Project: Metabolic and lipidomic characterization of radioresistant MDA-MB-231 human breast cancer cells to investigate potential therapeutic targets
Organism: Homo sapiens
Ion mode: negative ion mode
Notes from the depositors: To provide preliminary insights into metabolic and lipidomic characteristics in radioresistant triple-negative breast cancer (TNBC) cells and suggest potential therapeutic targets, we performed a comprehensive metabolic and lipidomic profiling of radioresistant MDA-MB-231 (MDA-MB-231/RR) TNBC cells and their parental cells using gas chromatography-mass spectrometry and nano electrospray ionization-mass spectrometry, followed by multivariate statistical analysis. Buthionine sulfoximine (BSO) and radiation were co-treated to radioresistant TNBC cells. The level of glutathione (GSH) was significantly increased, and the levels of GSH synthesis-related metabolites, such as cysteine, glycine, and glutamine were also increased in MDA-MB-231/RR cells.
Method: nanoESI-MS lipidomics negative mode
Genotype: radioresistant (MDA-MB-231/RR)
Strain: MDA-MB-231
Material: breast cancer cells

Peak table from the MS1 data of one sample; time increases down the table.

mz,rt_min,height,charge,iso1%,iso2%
656.2,0.65,3.0e3,-,-,-
1057.8,0.65,2.8e3,-,-,-
1065.7,0.65,4.6e3,-,-,-
551.1,0.65,4.3e3,-,-,-
820.4,0.65,4.0e3,-,-,-
581.2,0.65,3.8e3,-,-,-
812.6,0.65,3.0e3,-,-,-
1088.6,0.65,2.9e3,1,89,-
1041.7,0.65,2.8e3,-,-,-
595.3,0.65,6.6e3,-,-,-
789.8,0.65,4.8e3,-,-,-
766.5,0.65,4.1e3,1,71,-
886.2,0.65,3.2e3,-,-,-
569.2,0.65,3.2e3,-,-,-
539.3,0.65,5.9e3,-,-,-
552.2,0.65,5.1e3,-,-,-
835.6,0.65,5.0e3,-,-,-
640.1,0.65,4.4e3,-,-,-
592.5,0.65,4.2e3,-,-,-
630.2,0.65,4.1e3,-,-,-
758.3,0.66,4.4e3,-,-,-
722.7,0.66,3.7e3,1,42,-
631.7,0.66,3.5e3,-,-,-
761.3,0.66,6.6e3,-,-,-
608.9,0.66,6.3e3,-,-,-
588.0,0.66,5.3e3,-,-,-
1040.5,0.66,4.5e3,-,-,-
790.8,0.66,4.2e3,-,-,-
745.5,0.66,2.9e3,-,-,-
559.2,0.66,6.8e3,-,-,-
539.0,0.66,6.6e3,1,51,-
1062.7,0.66,4.3e3,-,-,-
833.2,0.66,3.2e3,-,-,-
832.4,0.66,3.2e3,-,-,-
1043.5,0.66,3.0e3,1,67,-
1038.1,0.66,2.8e3,-,-,-
1029.5,0.66,2.8e3,-,-,-
790.4,0.66,5.0e3,-,-,-
511.2,0.66,4.4e3,-,-,-
626.2,0.66,3.9e3,-,-,-
557.7,0.66,3.6e3,-,-,-
792.5,0.66,3.5e3,-,-,-
622.0,0.66,3.3e3,-,-,-
549.1,0.66,3.2e3,-,-,-
533.7,0.66,2.8e3,-,-,-
862.7,0.66,2.7e3,-,-,-
831.2,0.66,3.3e3,-,-,-
614.6,0.66,3.1e3,-,-,-
582.8,0.67,6.6e3,-,-,-
885.2,0.67,4.6e3,-,-,-
616.9,0.67,4.5e3,-,-,-
591.8,0.67,4.2e3,-,-,-
773.6,0.67,3.2e3,-,-,-
576.9,0.67,3.0e3,-,-,-
749.4,0.67,2.9e3,-,-,-
550.2,0.67,5.2e3,-,-,-
750.6,0.67,3.9e3,-,-,-
774.6,0.67,3.9e3,-,-,-
623.1,0.67,3.2e3,-,-,-
1066.4,0.67,3.2e3,-,-,-
838.7,0.67,2.8e3,-,-,-
1058.8,0.67,3.4e3,1,85,-
627.1,0.67,3.0e3,-,-,-
612.3,0.67,6.3e3,-,-,-
608.2,0.67,6.8e3,-,-,-
818.9,0.67,3.6e3,-,-,-
589.3,0.67,3.2e3,-,-,-
1068.2,0.67,3.2e3,-,-,-
844.5,0.67,3.1e3,-,-,-
863.6,0.68,5.1e3,-,-,-
758.9,0.68,4.3e3,-,-,-
883.5,0.68,4.0e3,-,-,-
1031.1,0.68,2.8e3,-,-,-
761.2,0.68,6.7e3,-,-,-
1065.5,0.68,4.7e3,-,-,-
600.0,0.68,4.5e3,-,-,-
722.7,0.68,3.2e3,-,-,-
888.7,0.68,3.0e3,-,-,-
818.4,0.68,6.3e3,-,-,-
785.0,0.68,5.3e3,-,-,-
560.3,0.68,4.3e3,-,-,-
578.6,0.68,4.2e3,-,-,-
540.2,0.68,3.7e3,-,-,-
1068.4,0.68,3.3e3,-,-,-
1039.1,0.68,3.0e3,-,-,-
536.1,0.68,6.4e3,-,-,-
718.8,0.68,4.9e3,-,-,-
861.6,0.68,4.4e3,-,-,-
783.8,0.68,4.1e3,-,-,-
693.6,0.68,3.7e3,-,-,-
641.1,0.68,3.0e3,-,-,-
624.0,0.68,2.8e3,-,-,-
615.8,0.69,6.0e3,-,-,-
592.3,0.69,5.5e3,-,-,-
510.9,0.69,4.3e3,-,-,-
863.8,0.69,4.1e3,-,-,-
831.7,0.69,3.2e3,-,-,-
804.6,0.69,3.1e3,-,-,-
1041.5,0.69,2.9e3,-,-,-
617.8,0.69,2.8e3,-,-,-
1036.8,0.69,2.7e3,-,-,-
587.6,0.69,5.5e3,-,-,-
790.4,0.69,5.4e3,1,57,-
774.3,0.69,4.1e3,-,-,-
776.7,0.69,4.1e3,-,-,-
775.8,0.69,3.7e3,-,-,-
648.2,0.69,3.4e3,-,-,-
1062.1,0.69,2.8e3,-,-,-
658.0,0.69,2.7e3,-,-,-
547.8,0.69,2.7e3,-,-,-
595.1,0.69,6.6e3,-,-,-
789.6,0.69,6.4e3,-,-,-
585.6,0.69,6.3e3,-,-,-
592.2,0.69,6.2e3,-,-,-
583.2,0.69,6.0e3,-,-,-
819.5,0.69,5.1e3,-,-,-
593.2,0.69,4.3e3,-,-,-
615.2,0.69,4.2e3,-,-,-
626.3,0.69,3.7e3,-,-,-
888.6,0.69,3.7e3,-,-,-
590.1,0.69,5.5e3,-,-,-
617.1,0.69,4.8e3,-,-,-
579.0,0.69,4.6e3,-,-,-
784.4,0.69,4.3e3,-,-,-
746.6,0.69,2.9e3,-,-,-
785.3,0.69,6.6e3,-,-,-
749.5,0.69,4.3e3,-,-,-
581.1,0.69,3.6e3,-,-,-
642.1,0.69,3.2e3,-,-,-
746.6,0.69,3.0e3,-,-,-
558.6,0.70,6.7e3,-,-,-
748.8,0.70,5.4e3,-,-,-
605.1,0.70,3.3e3,-,-,-
836.7,0.70,3.2e3,-,-,-
816.4,0.70,3.1e3,-,-,-
1061.1,0.70,2.8e3,-,-,-
720.6,0.70,2.7e3,-,-,-
1037.7,0.70,2.7e3,-,-,-
759.6,0.70,5.2e3,-,-,-
758.0,0.70,4.7e3,-,-,-
638.0,0.70,3.1e3,-,-,-
864.6,0.70,3.1e3,1,67,-
606.8,0.70,6.0e3,-,-,-
576.1,0.70,5.5e3,-,-,-
597.2,0.70,5.4e3,-,-,-
808.6,0.70,5.4e3,-,-,-
778.5,0.70,3.1e3,-,-,-
1085.5,0.70,2.8e3,-,-,-
805.1,0.70,2.7e3,-,-,-
539.1,0.70,6.8e3,-,-,-
613.1,0.70,4.4e3,-,-,-
630.9,0.70,3.5e3,-,-,-
721.6,0.70,3.3e3,-,-,-
1012.5,0.70,3.0e3,-,-,-
884.5,0.70,2.8e3,-,-,-
559.2,0.70,6.4e3,-,-,-
534.5,0.70,5.5e3,-,-,-
761.7,0.70,5.5e3,-,-,-
818.8,0.70,4.5e3,-,-,-
614.3,0.70,4.1e3,-,-,-
887.1,0.70,3.9e3,-,-,-
835.3,0.70,3.5e3,-,-,-
590.9,0.70,3.1e3,-,-,-
834.7,0.71,3.8e3,-,-,-
722.5,0.71,3.7e3,-,-,-
628.0,0.71,3.6e3,1,49,-
1069.5,0.71,3.6e3,-,-,-
637.3,0.71,3.1e3,-,-,-
606.2,0.71,3.9e3,-,-,-
642.1,0.71,3.5e3,-,-,-
534.0,0.71,3.3e3,-,-,-
865.5,0.71,3.3e3,-,-,-
1064.0,0.71,3.0e3,-,-,-
634.6,0.71,2.9e3,-,-,-
762.3,0.71,4.2e3,-,-,-
1040.6,0.71,3.9e3,-,-,-
539.4,0.71,5.2e3,-,-,-
775.6,0.71,5.1e3,1,67,-
758.0,0.71,4.3e3,-,-,-
640.1,0.71,4.1e3,-,-,-
806.8,0.71,4.1e3,-,-,-
580.9,0.71,3.9e3,-,-,-
883.7,0.71,3.8e3,1,63,-
618.3,0.71,2.9e3,-,-,-
809.6,0.72,4.3e3,-,-,-
593.1,0.72,4.2e3,-,-,-
861.6,0.72,3.8e3,-,-,-
745.6,0.72,2.9e3,-,-,-
582.4,0.72,7.0e3,-,-,-
614.1,0.72,5.9e3,-,-,-
784.0,0.72,4.4e3,-,-,-
509.7,0.72,3.2e3,-,-,-
510.0,0.72,3.1e3,-,-,-
579.8,0.72,3.0e3,-,-,-
820.5,0.72,2.8e3,-,-,-
568.2,0.72,6.9e3,-,-,-
534.7,0.72,6.8e3,-,-,-
818.4,0.72,5.9e3,-,-,-
587.9,0.72,4.4e3,-,-,-
816.3,0.72,3.2e3,-,-,-
